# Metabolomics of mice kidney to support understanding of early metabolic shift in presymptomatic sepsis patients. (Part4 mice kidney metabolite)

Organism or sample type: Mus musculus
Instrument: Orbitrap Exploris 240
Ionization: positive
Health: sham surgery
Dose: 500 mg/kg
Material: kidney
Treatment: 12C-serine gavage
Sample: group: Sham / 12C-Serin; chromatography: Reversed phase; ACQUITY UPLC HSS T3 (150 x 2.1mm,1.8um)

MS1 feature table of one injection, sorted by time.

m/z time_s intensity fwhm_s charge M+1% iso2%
438.379 698 6.6e5 9 1 26 -
698.264 699 1.1e6 123 - - -
394.353 699 2.7e5 11 - - -
371.363 699 2.6e5 6 - - -
272.258 699 1.8e5 6 - - -
255.232 700 4.5e5 7 - - -
339.251 700 1.8e5 5 - - -
315.253 701 4.8e5 6 1 21 -
284.331 703 4.0e5 8 - - -
699.268 704 3.2e5 114 - - -
702.537 705 3.5e5 7 - - -
393.298 705 3.1e5 13 - - -
371.316 706 1.2e6 13 1 24 -
554.176 706 7.0e5 5 1 51 44
371.101 706 4.4e5 5 1 34 19
340.358 706 1.9e5 24 - - -
87.077 707 2.7e5 109 - - -
430.389 710 7.7e5 5 1 31 -
614.484 710 7.1e5 8 1 34 -
369.384 711 2.3e5 9 - - -
570.458 712 8.7e5 8 1 33 -
427.378 714 2.2e5 42 1 30 -
686.505 714 1.9e5 8 - - -
526.431 715 9.0e5 7 1 30 -
377.229 716 2.4e5 5 - - -
483.408 717 2.5e5 7 - - -
642.479 717 2.4e5 9 1 44 -
300.290 720 3.6e5 6 - - -
533.280 720 1.8e5 6 - - -
388.394 721 2.6e5 6 - - -
598.453 722 3.2e5 9 1 36 -
554.429 725 3.3e5 9 1 37 -
510.400 730 3.2e5 9 1 34 -
278.245 731 8.9e5 6 1 20 -
658.510 732 2.3e5 6 - - -
614.484 733 2.3e5 7 1 41 -
466.374 734 2.3e5 9 - - -
297.279 736 1.9e5 7 - - -
570.458 737 2.7e5 7 - - -
526.431 740 3.0e5 7 - - -
482.405 742 2.9e5 7 1 33 -
385.379 743 1.9e5 7 - - -
598.453 744 2.3e5 8 1 38 -
369.240 744 1.9e5 7 - - -
331.284 745 7.6e5 7 1 20 -
313.274 745 7.2e5 7 1 20 -
438.379 745 3.0e5 7 - - -
439.379 745 2.0e5 24 - - -
289.274 746 3.5e5 10 - - -
394.353 746 2.0e5 9 - - -
554.429 747 2.3e5 8 1 42 -
479.371 748 3.4e5 34 1 36 -
427.303 748 2.6e5 11 - - -
333.300 748 2.4e5 11 - - -
348.275 749 2.5e5 7 - - -
350.327 749 1.8e5 9 - - -
510.400 752 2.1e5 8 1 30 -
672.526 760 1.9e5 12 1 37 -
628.500 764 2.8e5 12 1 44 -
654.259 764 1.7e5 210 - - -
584.473 766 3.5e5 12 1 36 -
540.447 769 4.5e5 13 1 29 -
496.421 772 4.3e5 12 1 36 -
452.395 774 3.3e5 13 1 35 -
282.279 775 1.2e6 7 1 20 -
304.261 775 3.3e5 6 - - -
408.368 777 1.8e5 8 - - -
393.279 780 2.2e5 7 1 37 -
362.327 781 9.6e5 6 1 19 -
239.237 781 8.2e5 7 1 22 -
379.263 781 3.4e5 7 1 24 -
357.280 781 2.3e5 6 - - -
257.248 781 1.8e5 8 - - -
374.307 781 5.7e5 7 1 22 -
691.529 782 2.9e5 4 - - -
388.323 782 2.8e5 6 - - -
584.473 783 2.0e5 7 - - -
270.279 783 1.8e5 7 - - -
540.447 787 2.5e5 5 1 36 -
584.473 796 2.3e5 10 1 38 -
540.447 800 2.9e5 9 1 31 -
496.421 803 2.5e5 11 1 30 -
452.395 807 2.2e5 11 - - -
427.391 812 1.9e5 7 - - -
87.078 821 2.8e5 66 - - -
628.501 826 1.7e5 7 1 39 -
366.373 829 2.2e5 31 - - -
584.473 830 2.2e5 7 1 35 -
540.447 835 2.5e5 8 1 35 -
496.421 839 3.2e5 7 - - -
452.395 841 2.7e5 9 - - -
303.290 845 2.6e5 7 - - -
408.368 845 2.3e5 7 1 26 -
87.084 846 2.2e5 10 - - -
347.316 848 1.7e5 7 - - -
654.259 861 6.4e5 45 1 31 -
670.233 861 2.9e5 45 - - -
632.277 862 2.6e5 39 - - -
649.304 866 3.3e5 36 1 35 -
356.280 869 1.9e5 7 - - -
313.330 881 5.8e5 15 1 12 -
412.379 890 2.5e5 8 1 33 -
87.082 893 5.3e5 3 - - -
87.084 894 2.5e5 5 - - -
362.298 894 3.2e5 9 2 56 -
629.196 895 2.4e5 7 - - -
